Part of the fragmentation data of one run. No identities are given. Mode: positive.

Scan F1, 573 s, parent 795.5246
103.0756	8
133.0849	9
145.1202	6
159.1385	10
171.1174	7
200.1384	7
203.1676	8
215.1452	6
244.1698	10
795.5232	100

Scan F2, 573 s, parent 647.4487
117.0881	47
133.0860	88
145.1201	45
147.1015	74
159.1388	100
173.1535	46
177.1115	54
191.1271	47
213.1036	46
645.4095	43

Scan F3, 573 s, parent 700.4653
103.0755	11
133.0856	23
147.0999	21
159.1370	19
191.1281	21
203.1641	15
213.1086	14
217.1781	12
698.7800	36
700.4634	100

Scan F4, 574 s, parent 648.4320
133.0862	97
145.1208	57
147.1008	95
158.0929	50
159.1379	96
161.1167	56
177.1149	73
191.1266	100
208.1390	60
215.1416	52

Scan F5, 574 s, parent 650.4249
103.0746	15
133.0852	38
147.1026	24
159.1356	26
177.1141	21
189.1492	15
213.1122	14
647.4426	19
648.4351	26
650.4216	100

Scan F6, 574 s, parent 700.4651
103.0743	7
133.0861	17
145.1224	11
147.1003	22
159.1357	15
177.1101	12
203.1651	7
263.1849	7
698.7823	29
700.4648	100

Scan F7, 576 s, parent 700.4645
133.0847	10
147.1028	9
159.1369	17
177.1124	13
191.1287	7
193.1288	6
203.1623	6
205.1451	6
698.7792	24
700.4661	100

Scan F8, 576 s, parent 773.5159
133.0848	22
145.1208	6
159.1374	20
178.1272	7
189.1491	8
191.1283	7
200.1399	12
203.1622	12
205.1455	7
773.5106	100

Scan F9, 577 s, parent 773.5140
103.0750	8
133.0836	12
143.1073	9
147.0994	7
159.1373	15
177.1119	10
191.1245	13
193.1280	7
222.1596	9
773.5141	100

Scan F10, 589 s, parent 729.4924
133.0852	12
145.1200	15
147.1014	13
159.1376	21
171.1168	9
177.1129	8
193.1321	12
475.2938	10
532.3423	7
729.4833	100

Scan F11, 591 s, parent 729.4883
103.0730	13
115.1116	9
133.0850	19
145.1213	11
147.1012	15
159.1380	15
175.1345	9
177.1116	12
208.1421	11
729.4852	100

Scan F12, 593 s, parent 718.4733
103.0726	9
131.1063	8
133.0859	15
159.1363	12
177.1104	13
193.1323	14
213.1073	9
716.4598	100
716.9619	82
718.4673	49

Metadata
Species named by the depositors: Homo sapiens
Mass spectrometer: maXis
Material: child mattress dust
Health: no asthma
Data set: Mattress Dust
Accession: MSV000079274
